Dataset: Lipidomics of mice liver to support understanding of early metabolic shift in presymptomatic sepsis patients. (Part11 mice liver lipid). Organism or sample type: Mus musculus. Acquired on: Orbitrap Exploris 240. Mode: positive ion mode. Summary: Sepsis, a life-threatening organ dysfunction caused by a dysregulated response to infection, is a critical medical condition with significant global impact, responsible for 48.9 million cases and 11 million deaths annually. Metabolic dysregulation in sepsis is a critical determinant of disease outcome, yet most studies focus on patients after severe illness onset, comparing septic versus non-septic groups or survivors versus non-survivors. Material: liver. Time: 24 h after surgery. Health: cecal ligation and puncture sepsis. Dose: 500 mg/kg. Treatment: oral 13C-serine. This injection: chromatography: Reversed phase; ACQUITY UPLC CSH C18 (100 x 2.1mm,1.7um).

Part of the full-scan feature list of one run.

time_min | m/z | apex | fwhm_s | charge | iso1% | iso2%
1.56 | 710.395 | 4.7e5 | 3 | 1 | 39 | 9
1.56 | 682.364 | 3.8e5 | 4 | 1 | 37 | -
1.56 | 637.305 | 3.1e5 | 3 | 1 | 37 | -
1.59 | 510.356 | 9.5e5 | 5 | 1 | 31 | 7
1.64 | 259.206 | 8.2e5 | 4 | 1 | 20 | -
1.66 | 504.390 | 1.6e5 | 4 | 1 | 38 | -
1.66 | 441.321 | 1.4e5 | 4 | 1 | 24 | -
1.66 | 532.421 | 1.3e5 | 4 | 1 | 36 | -
1.67 | 219.174 | 2.5e5 | 10 | - | - | -
1.67 | 468.309 | 1.5e5 | 4 | - | - | -
1.72 | 650.440 | 5.7e5 | 7 | 1 | 40 | 13
1.74 | 462.314 | 1.2e5 | 3 | - | - | -
1.80 | 504.405 | 1.5e5 | 4 | 1 | 39 | -
1.81 | 382.368 | 8.7e5 | 3 | 1 | 24 | 3
1.81 | 358.368 | 5.9e5 | 3 | 1 | 26 | -
1.82 | 300.290 | 2.8e5 | 4 | 1 | 21 | -
1.87 | 428.374 | 3.4e5 | 5 | 1 | 27 | -
1.87 | 523.097 | 1.5e5 | 5 | 1 | 49 | -
1.90 | 608.323 | 7.3e5 | 4 | 1 | 28 | -
1.90 | 678.295 | 2.2e5 | 3 | - | - | -
1.90 | 608.390 | 1.9e5 | 6 | - | - | -
1.90 | 644.319 | 1.7e5 | 3 | - | - | -
1.90 | 738.281 | 1.5e5 | 5 | - | - | -
1.90 | 628.499 | 1.5e5 | 5 | - | - | -
1.90 | 744.298 | 1.4e5 | 4 | - | - | -
1.90 | 236.168 | 1.3e5 | 32 | - | - | -
1.90 | 212.143 | 1.2e5 | 70 | - | - | -
1.91 | 427.303 | 7.4e5 | 3 | 1 | 40 | -
1.91 | 634.327 | 4.0e5 | 3 | 1 | 33 | -
1.91 | 562.327 | 3.4e5 | 4 | 1 | 34 | -
1.91 | 450.378 | 2.5e5 | 4 | - | - | -
1.91 | 387.310 | 2.4e5 | 3 | - | - | -
1.91 | 630.306 | 1.9e5 | 4 | 1 | 39 | -
1.91 | 676.310 | 1.9e5 | 4 | 1 | 34 | -
1.91 | 443.277 | 1.4e5 | 3 | - | - | -
1.91 | 660.285 | 1.4e5 | 4 | - | - | -
1.91 | 760.463 | 1.4e5 | 71 | - | - | -
1.91 | 543.342 | 1.3e5 | 7 | 2 | 96 | -
1.91 | 598.295 | 1.2e5 | 5 | - | - | -
1.91 | 614.340 | 1.2e5 | 5 | - | - | -
1.91 | 566.340 | 1.2e5 | 5 | - | - | -
1.92 | 454.389 | 3.4e5 | 4 | - | - | -
1.92 | 622.408 | 1.5e5 | 7 | 1 | 38 | -
1.92 | 470.368 | 1.3e5 | 44 | - | - | -
1.92 | 506.361 | 1.3e5 | 5 | - | - | -
1.93 | 584.472 | 1.6e5 | 5 | - | - | -
1.96 | 255.211 | 9.0e5 | 4 | 1 | 25 | -
1.96 | 528.411 | 1.3e5 | 32 | - | - | -
1.98 | 286.229 | 1.4e6 | 4 | 1 | 21 | -
1.98 | 298.347 | 1.3e6 | 4 | - | - | -
1.98 | 550.387 | 1.1e6 | 5 | 1 | 25 | -
1.98 | 269.226 | 9.7e5 | 4 | 1 | 18 | -
1.99 | 299.062 | 8.1e5 | 5 | - | - | -
1.99 | 447.118 | 3.3e5 | 4 | - | - | -
1.99 | 626.214 | 3.0e5 | 5 | - | - | -
1.99 | 227.449 | 2.2e5 | 6 | - | - | -
1.99 | 540.447 | 2.2e5 | 5 | - | - | -
1.99 | 804.489 | 1.8e5 | 21 | - | - | -
1.99 | 245.100 | 1.6e5 | 5 | - | - | -
1.99 | 258.098 | 1.5e5 | 90 | - | - | -
2.00 | 375.094 | 1.0e6 | 5 | 1 | 17 | -
2.00 | 445.120 | 9.6e5 | 5 | - | - | -
2.00 | 203.086 | 9.4e5 | 4 | - | - | -
2.00 | 297.082 | 9.0e5 | 5 | 1 | 20 | -
2.00 | 568.192 | 8.9e5 | 4 | 1 | 56 | 43
2.00 | 225.043 | 8.4e5 | 3 | - | - | -
2.00 | 281.053 | 4.3e5 | 5 | - | - | -
2.00 | 248.059 | 4.0e5 | 3 | - | - | -
2.00 | 227.022 | 3.6e5 | 3 | - | - | -
2.00 | 588.259 | 3.3e5 | 3 | - | - | -
2.00 | 350.892 | 2.7e5 | 81 | - | - | -
2.00 | 848.515 | 2.4e5 | 6 | - | - | -
2.00 | 225.131 | 1.9e5 | 125 | - | - | -
2.00 | 788.480 | 1.7e5 | 5 | - | - | -
2.00 | 388.254 | 1.6e5 | 28 | - | - | -
2.01 | 315.093 | 8.4e5 | 3 | 1 | 28 | -
2.01 | 504.306 | 6.5e5 | 4 | - | - | -
2.01 | 446.121 | 4.8e5 | 4 | - | - | -
2.01 | 566.277 | 4.4e5 | 4 | - | - | -
2.01 | 581.188 | 4.3e5 | 4 | - | - | -
2.01 | 503.108 | 3.4e5 | 4 | - | - | -
2.01 | 464.314 | 2.9e5 | 4 | - | - | -
2.01 | 225.061 | 2.8e5 | 4 | - | - | -
2.01 | 224.063 | 2.8e5 | 5 | - | - | -
2.01 | 598.188 | 2.2e5 | 4 | - | - | -
2.01 | 716.436 | 1.8e5 | 7 | - | - | -
2.01 | 650.229 | 1.5e5 | 5 | - | - | -
2.02 | 370.368 | 3.5e5 | 3 | - | - | -
2.03 | 518.369 | 8.7e5 | 3 | 1 | 31 | -
2.03 | 574.432 | 6.9e5 | 3 | 1 | 33 | -
2.03 | 546.400 | 5.0e5 | 3 | - | - | -
2.03 | 523.324 | 3.3e5 | 3 | - | - | -
2.03 | 496.421 | 2.2e5 | 7 | - | - | -
2.03 | 367.194 | 1.8e5 | 2 | - | - | -
2.06 | 480.405 | 2.7e5 | 5 | 1 | 32 | -
2.07 | 285.221 | 4.0e5 | 5 | 1 | 21 | -
2.07 | 267.211 | 1.4e5 | 4 | - | - | -
2.08 | 508.340 | 1.4e5 | 4 | 1 | 41 | -
2.08 | 396.384 | 1.2e5 | 4 | 1 | 30 | -
2.10 | 452.395 | 1.4e5 | 18 | 1 | 27 | -
2.14 | 744.643 | 1.9e5 | 7 | - | - | -
2.14 | 1029.793 | 1.2e5 | 5 | - | - | -
2.15 | 712.590 | 3.0e5 | 4 | - | - | -
2.15 | 473.195 | 2.5e5 | 6 | 1 | 29 | -
2.15 | 331.248 | 2.2e5 | 5 | 1 | 21 | -
2.15 | 700.456 | 2.0e5 | 4 | 1 | 38 | -
2.15 | 551.214 | 1.8e5 | 5 | 1 | 24 | -
2.15 | 674.439 | 1.7e5 | 4 | - | - | -
2.15 | 913.418 | 1.6e5 | 4 | 1 | 48 | -
2.15 | 678.470 | 1.4e5 | 5 | 1 | 52 | -
2.15 | 813.500 | 1.4e5 | 3 | 1 | 52 | -
2.15 | 629.147 | 1.3e5 | 6 | - | - | -
2.15 | 697.135 | 1.2e5 | 5 | - | - | -
2.15 | 865.444 | 1.2e5 | 4 | - | - | -
2.15 | 675.444 | 1.2e5 | 3 | - | - | -
2.15 | 517.162 | 1.2e5 | 5 | - | - | -
2.16 | 483.226 | 1.1e6 | 5 | 1 | 20 | -
2.16 | 685.521 | 9.0e5 | 4 | 1 | 32 | 9
2.16 | 313.274 | 8.6e5 | 5 | 1 | 22 | -
2.16 | 713.511 | 7.1e5 | 3 | 1 | 39 | 8
2.16 | 797.476 | 6.8e5 | 4 | 1 | 42 | 21
2.16 | 331.284 | 6.6e5 | 4 | 1 | 28 | -
2.16 | 735.485 | 6.2e5 | 4 | 1 | 37 | 33
2.16 | 499.189 | 6.0e5 | 5 | 1 | 22 | -
2.16 | 401.247 | 4.9e5 | 5 | 1 | 26 | -
2.16 | 706.507 | 4.2e5 | 4 | - | - | -
2.16 | 371.240 | 4.0e5 | 6 | 1 | 22 | -
2.16 | 399.259 | 3.9e5 | 5 | 1 | 37 | -
2.16 | 769.472 | 3.5e5 | 3 | 1 | 42 | -
2.16 | 683.544 | 3.3e5 | 4 | 1 | 45 | -
2.16 | 567.177 | 3.3e5 | 5 | 1 | 24 | -
2.16 | 791.453 | 3.0e5 | 5 | 1 | 54 | 36
2.16 | 729.536 | 3.0e5 | 4 | 1 | 52 | 34
2.16 | 875.472 | 2.9e5 | 4 | 1 | 46 | -
2.16 | 515.396 | 2.8e5 | 3 | - | - | -
2.16 | 762.504 | 2.7e5 | 3 | 1 | 48 | -
2.16 | 819.458 | 2.6e5 | 5 | 1 | 51 | -
2.16 | 437.219 | 2.5e5 | 5 | 1 | 24 | -
2.16 | 815.476 | 2.4e5 | 4 | 1 | 53 | -
2.16 | 669.548 | 2.3e5 | 4 | 1 | 36 | -
2.16 | 870.549 | 2.3e5 | 4 | 1 | 59 | -
2.16 | 712.515 | 2.2e5 | 3 | - | - | -
2.16 | 726.472 | 2.2e5 | 4 | 1 | 44 | -
2.16 | 545.195 | 2.0e5 | 5 | 1 | 38 | -
2.16 | 505.206 | 1.9e5 | 5 | - | - | -
2.16 | 651.538 | 1.9e5 | 4 | 1 | 63 | -
2.16 | 704.584 | 1.8e5 | 3 | 1 | 42 | -
2.16 | 496.340 | 1.7e5 | 7 | 1 | 34 | -
2.16 | 729.486 | 1.6e5 | 4 | - | - | -
2.16 | 801.433 | 1.5e5 | 4 | 1 | 47 | 39
2.16 | 749.504 | 1.4e5 | 3 | - | - | -
2.16 | 783.458 | 1.3e5 | 3 | - | - | -
2.16 | 1006.718 | 1.2e5 | 6 | 1 | 50 | -
2.16 | 798.426 | 1.2e5 | 4 | 1 | 69 | -
2.17 | 690.473 | 5.9e5 | 5 | 1 | 40 | 11
2.17 | 538.387 | 3.8e5 | 4 | - | - | -
2.17 | 369.241 | 2.9e5 | 5 | - | - | -
2.17 | 482.405 | 1.8e5 | 41 | - | - | -
2.17 | 694.465 | 1.5e5 | 3 | - | - | -
2.17 | 515.162 | 1.3e5 | 5 | - | - | -
2.17 | 432.227 | 1.3e5 | 5 | - | - | -
2.17 | 408.368 | 1.2e5 | 7 | - | - | -
2.17 | 556.442 | 1.2e5 | 51 | 1 | 41 | -
2.18 | 728.623 | 5.8e5 | 6 | - | - | -
2.18 | 713.611 | 5.5e5 | 6 | - | - | -
2.18 | 236.168 | 2.6e5 | 7 | - | - | -
2.18 | 654.332 | 1.5e5 | 5 | 1 | 40 | -
2.18 | 608.390 | 1.2e5 | 7 | - | - | -
2.19 | 741.640 | 4.2e5 | 7 | - | - | -
2.19 | 467.199 | 1.7e5 | 7 | 1 | 41 | -
2.22 | 431.384 | 8.0e5 | 3 | 1 | 27 | -
2.22 | 228.196 | 5.3e5 | 4 | 1 | 17 | -
2.22 | 408.309 | 3.5e5 | 4 | 1 | 29 | -
2.22 | 445.400 | 3.2e5 | 3 | 1 | 35 | -
2.22 | 424.283 | 1.7e5 | 3 | 1 | 30 | -
2.22 | 250.178 | 1.6e5 | 3 | - | - | -
2.22 | 350.254 | 1.6e5 | 37 | - | - | -
2.22 | 411.182 | 1.2e5 | 4 | - | - | -
2.23 | 459.416 | 5.2e5 | 4 | 1 | 32 | -
2.23 | 355.070 | 4.3e5 | 5 | 1 | 30 | 18
2.23 | 617.399 | 2.5e5 | 4 | 1 | 35 | -
2.23 | 476.217 | 1.4e5 | 3 | - | - | -
2.23 | 448.185 | 1.2e5 | 3 | - | - | -
2.24 | 484.417 | 1.3e5 | 4 | - | - | -
2.27 | 540.124 | 2.2e5 | 5 | 1 | 36 | 27
2.27 | 523.097 | 1.4e5 | 5 | 1 | 39 | 29
2.29 | 538.387 | 5.1e5 | 5 | 1 | 31 | 6
2.33 | 725.278 | 2.5e5 | 3 | 1 | 47 | 31
2.34 | 424.415 | 2.6e5 | 4 | 1 | 30 | -
2.35 | 519.139 | 1.2e5 | 5 | - | - | -
2.40 | 643.414 | 2.0e5 | 14 | 1 | 43 | -
2.42 | 431.384 | 5.9e5 | 3 | 1 | 24 | -
2.42 | 459.416 | 3.9e5 | 4 | 1 | 29 | -
2.42 | 228.196 | 3.3e5 | 5 | 1 | 13 | -
2.42 | 429.089 | 2.8e5 | 4 | 1 | 40 | 24
2.42 | 582.208 | 2.7e5 | 5 | 1 | 53 | 34
2.42 | 445.400 | 1.8e5 | 4 | 1 | 29 | -
2.42 | 244.191 | 1.4e5 | 4 | - | - | -
2.45 | 484.436 | 1.7e5 | 3 | 1 | 32 | -
2.48 | 678.471 | 2.0e5 | 8 | 1 | 40 | 14
